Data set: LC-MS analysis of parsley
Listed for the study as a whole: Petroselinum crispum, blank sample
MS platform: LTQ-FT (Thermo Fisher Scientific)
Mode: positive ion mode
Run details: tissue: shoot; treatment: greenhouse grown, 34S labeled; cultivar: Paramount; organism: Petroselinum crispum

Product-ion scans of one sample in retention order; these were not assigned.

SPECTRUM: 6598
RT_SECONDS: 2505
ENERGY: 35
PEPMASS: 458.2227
162.8792 : 15;
264.7794 : 9;
279.1740 : 18;
284.8675 : 5;
320.2791 : 23;
320.9840 : 72;
325.1265 : 21;
338.2914 : 30;
339.0101 : 100;
382.2384 : 3;
414.2368 : 4;
440.0872 : 32;
440.9181 : 6
//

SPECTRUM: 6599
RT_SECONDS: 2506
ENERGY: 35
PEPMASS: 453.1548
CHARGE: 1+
435.1685 : 100
//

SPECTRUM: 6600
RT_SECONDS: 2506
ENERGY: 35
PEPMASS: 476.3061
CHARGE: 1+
386.1978 : 8;
459.3722 : 24;
460.1894 : 100
//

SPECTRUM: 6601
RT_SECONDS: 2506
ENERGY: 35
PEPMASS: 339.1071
146.9447 : 100;
321.3542 : 8
//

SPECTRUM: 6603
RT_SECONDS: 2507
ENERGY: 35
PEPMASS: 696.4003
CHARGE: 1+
517.1225 : 100
//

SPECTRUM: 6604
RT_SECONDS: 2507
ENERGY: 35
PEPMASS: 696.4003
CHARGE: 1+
517.1559 : 100;
518.1974 : 12
//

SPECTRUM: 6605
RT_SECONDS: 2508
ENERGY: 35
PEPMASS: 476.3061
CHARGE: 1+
385.3078 : 4;
386.2364 : 8;
433.1680 : 4;
459.1743 : 24;
460.1512 : 100
//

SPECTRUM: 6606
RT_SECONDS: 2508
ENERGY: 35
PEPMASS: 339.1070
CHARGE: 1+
118.8772 : 4;
146.9340 : 100;
321.1472 : 7
//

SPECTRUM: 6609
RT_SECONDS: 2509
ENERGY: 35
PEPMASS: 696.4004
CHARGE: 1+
517.1654 : 100;
518.2326 : 6
//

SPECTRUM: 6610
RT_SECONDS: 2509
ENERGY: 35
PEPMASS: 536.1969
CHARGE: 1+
181.0659 : 100;
187.1320 : 5;
190.8819 : 4;
246.1665 : 5;
270.2592 : 4;
278.8513 : 4;
287.0704 : 7;
288.0739 : 9;
288.9941 : 4;
303.0076 : 5;
310.0418 : 7;
319.9320 : 4;
320.6569 : 48;
321.3093 : 7;
326.2928 : 10;
338.7037 : 21;
356.2573 : 24;
360.1553 : 4;
374.3582 : 10;
389.3452 : 5;
401.9035 : 7;
471.2559 : 5;
476.5619 : 7;
492.1733 : 63;
499.9244 : 4;
506.4924 : 7;
518.0723 : 48;
519.3276 : 8
//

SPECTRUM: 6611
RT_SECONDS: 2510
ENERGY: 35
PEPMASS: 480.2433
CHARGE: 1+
170.9137 : 4;
179.0549 : 5;
187.0043 : 3;
219.1286 : 5;
255.2163 : 5;
283.2661 : 4;
299.1669 : 4;
303.1965 : 26;
320.3159 : 8;
341.2476 : 4;
358.9568 : 3;
362.1954 : 8;
377.1995 : 8;
385.0927 : 3;
394.0026 : 5;
398.1999 : 4;
401.3526 : 9;
407.1951 : 10;
410.1099 : 4;
412.2151 : 4;
446.3043 : 11;
447.4018 : 6;
451.9791 : 3;
462.5403 : 4;
464.2444 : 100;
465.1211 : 61;
466.4544 : 4;
473.0770 : 11
//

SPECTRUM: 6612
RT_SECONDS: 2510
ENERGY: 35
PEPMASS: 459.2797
133.0171 : 8;
144.9951 : 3;
146.9722 : 24;
162.9804 : 5;
163.9138 : 3;
177.0777 : 15;
191.0372 : 8;
207.0045 : 4;
215.1646 : 6;
221.0524 : 4;
251.1456 : 15;
253.0958 : 4;
264.9878 : 6;
279.0489 : 5;
295.0712 : 14;
297.2151 : 9;
309.1880 : 7;
320.7892 : 19;
321.7744 : 27;
326.1162 : 6;
338.7498 : 20;
339.7145 : 40;
341.2327 : 10;
366.7137 : 6;
385.1441 : 100;
415.2601 : 14;
423.2099 : 6;
441.3112 : 24
//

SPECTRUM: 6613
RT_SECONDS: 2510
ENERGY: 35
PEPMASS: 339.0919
119.0156 : 4;
146.9648 : 100;
307.1756 : 3;
321.1870 : 8
//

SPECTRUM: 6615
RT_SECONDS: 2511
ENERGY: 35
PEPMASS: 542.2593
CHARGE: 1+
248.8354 : 5;
295.1527 : 10;
327.1465 : 52;
344.8972 : 100;
362.3167 : 33;
363.0451 : 26;
365.1265 : 10;
366.2351 : 10;
380.3058 : 6;
425.1245 : 4;
496.0750 : 6;
507.2493 : 5;
510.3718 : 3;
523.2885 : 25;
524.2577 : 61
//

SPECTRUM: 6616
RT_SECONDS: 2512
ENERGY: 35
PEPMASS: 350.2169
216.1569 : 6;
218.0972 : 4;
231.9572 : 4;
233.2513 : 5;
272.0743 : 3;
290.1151 : 4;
296.1544 : 4;
303.0348 : 3;
304.1975 : 23;
305.2172 : 4;
306.2434 : 4;
308.2956 : 5;
319.1678 : 7;
321.0894 : 5;
322.0875 : 29;
332.1976 : 100;
336.2031 : 5
//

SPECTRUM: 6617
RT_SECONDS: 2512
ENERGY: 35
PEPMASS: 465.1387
275.0931 : 4;
287.0738 : 5;
301.0722 : 6;
303.0605 : 100;
327.1605 : 6;
369.1749 : 6;
411.0477 : 5;
429.0445 : 11;
446.5447 : 3;
447.2522 : 15
//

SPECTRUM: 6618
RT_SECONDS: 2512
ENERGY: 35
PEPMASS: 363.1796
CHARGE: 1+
115.0471 : 5;
129.9652 : 3;
130.8852 : 9;
161.1407 : 5;
169.9543 : 5;
191.2288 : 6;
201.1589 : 5;
256.9842 : 4;
269.1331 : 7;
276.2028 : 5;
301.1502 : 4;
303.2819 : 10;
309.1810 : 5;
315.1508 : 3;
316.1343 : 5;
316.9098 : 27;
327.1380 : 10;
335.3259 : 4;
345.1772 : 100;
353.6584 : 8
//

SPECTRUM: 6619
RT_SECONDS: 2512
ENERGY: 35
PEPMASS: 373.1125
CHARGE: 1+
135.1682 : 10;
136.9106 : 7;
147.0639 : 6;
161.1670 : 11;
186.9921 : 13;
229.2470 : 6;
241.0676 : 8;
251.3163 : 6;
270.1739 : 19;
279.1049 : 16;
281.1033 : 8;
285.0416 : 9;
287.3232 : 8;
295.2356 : 7;
297.2440 : 8;
304.3107 : 6;
307.9655 : 21;
313.2897 : 10;
325.2356 : 8;
327.1447 : 29;
327.7925 : 4;
331.2070 : 24;
337.3646 : 15;
340.9128 : 12;
344.1293 : 8;
345.0338 : 9;
355.2014 : 100;
356.2156 : 14
//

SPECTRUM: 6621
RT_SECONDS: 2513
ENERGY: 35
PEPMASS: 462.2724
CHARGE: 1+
366.9433 : 5;
380.9440 : 5;
409.2202 : 100;
445.3666 : 3
//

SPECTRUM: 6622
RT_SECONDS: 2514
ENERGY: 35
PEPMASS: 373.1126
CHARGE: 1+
133.0002 : 6;
166.9448 : 8;
178.9976 : 6;
181.0712 : 7;
182.0091 : 9;
192.8183 : 9;
197.1938 : 15;
201.1766 : 9;
206.1186 : 5;
212.9202 : 8;
239.1738 : 6;
272.0349 : 15;
286.0017 : 20;
290.7878 : 17;
299.2615 : 7;
299.9171 : 5;
301.2706 : 12;
313.1619 : 7;
325.2464 : 6;
327.1752 : 23;
328.1003 : 34;
331.2265 : 9;
345.2878 : 44;
354.2765 : 20;
355.0921 : 100;
356.0948 : 28
//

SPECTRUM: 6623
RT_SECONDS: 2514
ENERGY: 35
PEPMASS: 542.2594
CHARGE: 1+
295.2314 : 10;
327.1783 : 58;
344.2999 : 11;
344.9210 : 100;
361.7435 : 4;
365.1434 : 6;
380.1567 : 5;
411.3137 : 4;
496.0729 : 3;
506.2446 : 3;
507.0505 : 4;
523.1744 : 31;
524.2120 : 44
//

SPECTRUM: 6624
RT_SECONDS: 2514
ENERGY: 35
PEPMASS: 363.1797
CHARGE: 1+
133.8276 : 4;
233.2223 : 6;
241.1667 : 5;
247.2553 : 3;
248.0247 : 10;
259.2653 : 3;
259.8713 : 5;
271.0956 : 11;
273.0325 : 9;
275.8145 : 8;
284.8309 : 4;
293.2384 : 6;
303.2516 : 44;
309.0664 : 4;
317.3239 : 29;
318.2796 : 7;
320.3537 : 9;
321.3217 : 5;
327.1831 : 22;
335.1095 : 18;
345.0984 : 100;
348.1525 : 4
//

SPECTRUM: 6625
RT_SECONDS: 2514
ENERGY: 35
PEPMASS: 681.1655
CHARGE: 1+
271.1029 : 81;
433.0999 : 100;
519.0895 : 48;
595.0302 : 53;
637.2429 : 13;
663.2386 : 7
//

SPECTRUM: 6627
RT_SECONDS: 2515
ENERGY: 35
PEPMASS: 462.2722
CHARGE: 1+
367.0059 : 4;
409.0211 : 100
//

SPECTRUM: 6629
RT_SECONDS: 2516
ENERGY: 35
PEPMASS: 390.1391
137.0537 : 9;
189.0131 : 11;
197.1352 : 12;
225.1267 : 16;
226.9967 : 20;
228.0105 : 38;
233.0285 : 15;
243.8251 : 13;
260.2332 : 11;
290.0938 : 9;
315.2278 : 20;
323.7771 : 15;
328.0253 : 32;
335.3119 : 42;
346.0629 : 19;
354.2534 : 20;
355.1836 : 16;
358.3629 : 23;
362.1265 : 19;
363.1952 : 10;
368.4070 : 9;
371.0197 : 18;
372.1818 : 100;
373.0131 : 38;
374.0860 : 26;
380.6638 : 14;
381.3228 : 36;
387.4510 : 18
//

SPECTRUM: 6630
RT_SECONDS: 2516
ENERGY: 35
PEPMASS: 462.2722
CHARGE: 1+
301.1065 : 59;
368.1209 : 3;
409.4134 : 14;
410.1504 : 100;
445.2907 : 4
//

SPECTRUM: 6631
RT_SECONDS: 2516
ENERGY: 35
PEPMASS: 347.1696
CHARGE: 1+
135.0708 : 4;
138.0499 : 8;
162.9933 : 7;
173.0455 : 8;
201.1545 : 6;
223.0292 : 4;
233.1603 : 6;
256.3095 : 4;
258.0629 : 6;
267.1217 : 4;
268.0794 : 26;
269.1843 : 26;
282.8940 : 4;
286.0616 : 41;
287.1433 : 40;
293.2860 : 15;
301.0966 : 55;
302.1032 : 13;
303.2264 : 56;
304.2531 : 6;
309.0488 : 6;
311.2005 : 40;
315.1399 : 30;
319.0899 : 15;
325.8904 : 6;
327.1882 : 5;
329.2166 : 100;
332.2384 : 8
//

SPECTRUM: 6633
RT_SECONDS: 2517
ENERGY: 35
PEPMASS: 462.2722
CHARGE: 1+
301.0584 : 53;
367.8602 : 4;
409.9586 : 100
//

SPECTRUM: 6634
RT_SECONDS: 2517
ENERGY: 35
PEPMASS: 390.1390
217.1183 : 42;
220.1116 : 26;
222.2574 : 47;
226.0721 : 59;
240.2801 : 66;
253.2364 : 29;
282.2681 : 24;
283.2182 : 33;
290.8887 : 21;
307.1718 : 17;
316.1071 : 13;
317.2661 : 15;
320.3621 : 26;
324.2723 : 18;
327.3366 : 41;
332.2247 : 27;
335.1215 : 38;
340.0883 : 60;
355.0669 : 20;
358.2856 : 32;
360.3272 : 43;
362.3039 : 100;
363.3834 : 33;
372.3546 : 68;
373.0998 : 20;
376.2701 : 38
//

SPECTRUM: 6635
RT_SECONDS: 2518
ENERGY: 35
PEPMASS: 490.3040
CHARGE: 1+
146.9875 : 11;
190.9977 : 14;
234.9529 : 4;
278.9469 : 6;
367.0821 : 10;
409.0456 : 100;
473.2711 : 4
//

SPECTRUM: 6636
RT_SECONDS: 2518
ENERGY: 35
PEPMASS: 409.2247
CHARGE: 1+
144.9544 : 5;
147.0333 : 68;
188.9794 : 9;
191.0023 : 100;
221.1372 : 3;
224.0000 : 5;
233.1970 : 4;
235.0444 : 10;
251.0566 : 5;
259.0346 : 8;
278.1575 : 9;
278.9553 : 30;
315.1411 : 4;
321.1140 : 25;
333.9906 : 7;
359.0703 : 9;
362.2837 : 6;
364.0801 : 9;
365.2261 : 7;
367.1360 : 55;
377.0117 : 32;
380.9911 : 9;
391.2706 : 35;
392.3949 : 11;
394.2607 : 11
//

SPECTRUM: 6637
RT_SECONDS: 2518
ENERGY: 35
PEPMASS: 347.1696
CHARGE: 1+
139.1705 : 7;
166.0045 : 6;
181.1749 : 4;
182.0149 : 18;
205.1910 : 6;
226.2166 : 6;
232.9307 : 5;
245.1592 : 5;
255.9850 : 4;
262.7469 : 4;
266.7412 : 8;
268.1663 : 8;
269.1295 : 8;
284.2330 : 12;
286.2624 : 19;
287.2396 : 43;
293.2237 : 9;
301.1534 : 55;
303.1855 : 57;
311.1446 : 46;
312.1733 : 13;
315.1047 : 42;
319.1011 : 20;
329.1820 : 100;
330.1412 : 14;
332.1533 : 4;
337.8477 : 10;
340.2788 : 6
//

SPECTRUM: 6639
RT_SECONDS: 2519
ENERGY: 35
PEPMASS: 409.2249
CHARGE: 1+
129.0667 : 4;
134.9651 : 5;
146.9509 : 100;
170.7874 : 5;
191.0083 : 81;
235.0127 : 18;
278.8796 : 31;
321.1454 : 20;
335.0670 : 4;
367.0295 : 28;
377.1542 : 10;
380.2223 : 4;
380.8991 : 9;
391.2597 : 12;
392.2238 : 3
//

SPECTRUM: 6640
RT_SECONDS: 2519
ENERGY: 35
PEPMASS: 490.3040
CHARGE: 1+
146.9498 : 12;
190.9865 : 15;
234.9946 : 5;
279.0306 : 6;
367.1112 : 10;
409.0768 : 100
//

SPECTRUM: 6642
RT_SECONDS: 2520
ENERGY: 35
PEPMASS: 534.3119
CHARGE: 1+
322.9762 : 3;
499.1983 : 9;
517.1756 : 100
//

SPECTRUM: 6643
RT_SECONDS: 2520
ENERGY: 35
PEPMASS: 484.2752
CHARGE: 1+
191.0685 : 8;
303.8344 : 4;
335.2783 : 4;
353.3734 : 7;
407.2124 : 3;
438.4141 : 3;
448.3694 : 14;
466.2466 : 100;
467.2516 : 15
//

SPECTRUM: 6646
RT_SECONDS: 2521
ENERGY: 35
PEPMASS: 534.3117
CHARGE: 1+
499.0933 : 9;
517.1782 : 100
//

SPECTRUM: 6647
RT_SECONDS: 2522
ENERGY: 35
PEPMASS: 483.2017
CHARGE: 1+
321.2130 : 4;
464.2428 : 6;
465.3376 : 100
//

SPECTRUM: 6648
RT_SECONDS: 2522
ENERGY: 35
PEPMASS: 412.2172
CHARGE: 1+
131.1334 : 7;
246.2748 : 10;
249.9511 : 11;
258.9305 : 14;
262.0446 : 17;
280.0091 : 14;
289.2835 : 8;
294.1481 : 20;
295.2384 : 43;
323.0245 : 11;
345.3583 : 22;
352.1758 : 28;
366.1596 : 36;
368.1385 : 15;
369.0597 : 14;
379.2614 : 21;
384.1665 : 28;
394.3279 : 100;
398.1567 : 24
//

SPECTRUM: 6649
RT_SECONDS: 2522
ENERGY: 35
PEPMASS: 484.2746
165.1396 : 4;
191.0724 : 3;
335.1493 : 13;
364.8636 : 4;
406.3866 : 4;
448.3502 : 10;
466.2619 : 100;
467.3500 : 14
//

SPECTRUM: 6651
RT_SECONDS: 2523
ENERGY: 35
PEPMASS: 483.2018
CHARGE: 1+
465.2421 : 100
//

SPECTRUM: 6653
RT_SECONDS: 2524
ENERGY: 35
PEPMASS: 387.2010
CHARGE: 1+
133.0341 : 31;
135.0519 : 19;
139.0207 : 39;
158.8143 : 11;
161.0544 : 20;
163.0086 : 84;
178.8879 : 15;
181.0630 : 61;
203.1200 : 13;
206.9368 : 17;
221.8236 : 16;
225.0005 : 19;
240.9833 : 34;
264.0591 : 21;
273.1997 : 27;
282.8143 : 11;
301.2656 : 63;
313.7781 : 15;
314.9421 : 35;
324.9628 : 37;
327.3361 : 25;
341.2880 : 69;
343.1606 : 100;
350.9745 : 16;
355.1923 : 66;
357.3236 : 10;
359.3490 : 14;
369.1000 : 94
//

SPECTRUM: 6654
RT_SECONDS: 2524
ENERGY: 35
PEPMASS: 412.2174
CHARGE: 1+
143.0080 : 7;
166.9444 : 6;
184.0291 : 10;
193.0568 : 8;
194.1206 : 15;
197.0499 : 11;
215.2017 : 9;
216.9823 : 6;
233.0875 : 28;
236.0533 : 6;
242.9323 : 14;
258.7747 : 20;
262.9892 : 9;
282.1665 : 14;
294.7598 : 100;
310.1292 : 6;
315.1216 : 8;
317.0446 : 9;
322.0253 : 6;
332.3997 : 13;
333.2514 : 6;
338.9149 : 10;
366.1850 : 6;
383.3262 : 11;
384.3991 : 7;
385.3648 : 18;
394.1996 : 93;
395.2978 : 9
//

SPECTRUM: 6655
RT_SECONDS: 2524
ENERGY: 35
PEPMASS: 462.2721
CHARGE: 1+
177.0799 : 4;
194.9079 : 6;
219.0286 : 4;
249.1100 : 6;
302.1756 : 5;
314.8599 : 7;
369.0909 : 5;
409.1089 : 7;
410.4303 : 13;
411.0691 : 100;
446.2888 : 3
//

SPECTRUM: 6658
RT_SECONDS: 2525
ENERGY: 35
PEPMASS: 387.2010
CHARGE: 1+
133.9792 : 6;
135.0579 : 19;
139.0499 : 25;
162.9935 : 17;
165.1554 : 6;
181.0206 : 23;
207.1342 : 14;
225.1960 : 15;
239.2311 : 5;
243.2396 : 6;
265.2604 : 13;
283.0811 : 8;
287.7650 : 6;
300.0390 : 6;
307.3731 : 15;
314.1222 : 17;
316.1553 : 5;
325.0737 : 7;
327.2432 : 27;
337.3571 : 9;
339.1653 : 5;
340.8022 : 41;
342.3677 : 5;
343.2881 : 100;
355.1836 : 18;
357.3857 : 23;
368.8373 : 35;
372.2007 : 8
//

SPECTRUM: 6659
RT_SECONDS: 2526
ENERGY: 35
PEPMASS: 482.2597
170.8841 : 6;
187.9727 : 7;
349.1661 : 6;
420.4204 : 4;
436.3814 : 6;
446.0266 : 5;
464.1476 : 24;
465.2925 : 100;
472.7282 : 4
//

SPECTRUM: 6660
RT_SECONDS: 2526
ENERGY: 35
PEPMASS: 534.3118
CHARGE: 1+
500.2447 : 8;
518.0823 : 100
//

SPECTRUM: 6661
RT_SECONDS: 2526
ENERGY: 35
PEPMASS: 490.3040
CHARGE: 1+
147.0732 : 8;
148.0607 : 5;
190.9543 : 9;
192.0262 : 9;
235.1149 : 4;
236.0880 : 3;
278.9428 : 5;
279.9247 : 5;
315.1850 : 48;
368.0880 : 10;
409.2367 : 22;
410.0932 : 100;
473.1660 : 4
//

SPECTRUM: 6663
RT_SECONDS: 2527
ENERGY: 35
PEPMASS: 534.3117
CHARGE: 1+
499.1539 : 6;
500.1616 : 9;
517.2150 : 82;
518.1627 : 100
//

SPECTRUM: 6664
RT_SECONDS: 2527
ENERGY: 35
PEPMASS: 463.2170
301.1127 : 7;
368.1094 : 5;
409.2234 : 37;
410.1603 : 100
//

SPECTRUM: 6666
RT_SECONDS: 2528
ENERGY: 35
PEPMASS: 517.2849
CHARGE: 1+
174.9781 : 5;
177.0854 : 18;
191.0433 : 20;
207.1299 : 8;
220.9853 : 14;
235.0643 : 48;
251.1033 : 7;
265.0206 : 16;
279.0469 : 31;
294.9604 : 14;
297.1049 : 6;
307.0657 : 5;
309.1510 : 11;
323.0458 : 45;
339.1247 : 6;
341.0665 : 5;
353.0800 : 5;
367.1329 : 21;
385.1879 : 10;
411.2383 : 18;
415.2871 : 16;
429.1699 : 22;
455.1242 : 8;
459.3709 : 8;
471.1064 : 28;
472.8729 : 18;
473.4818 : 20;
499.1612 : 100
//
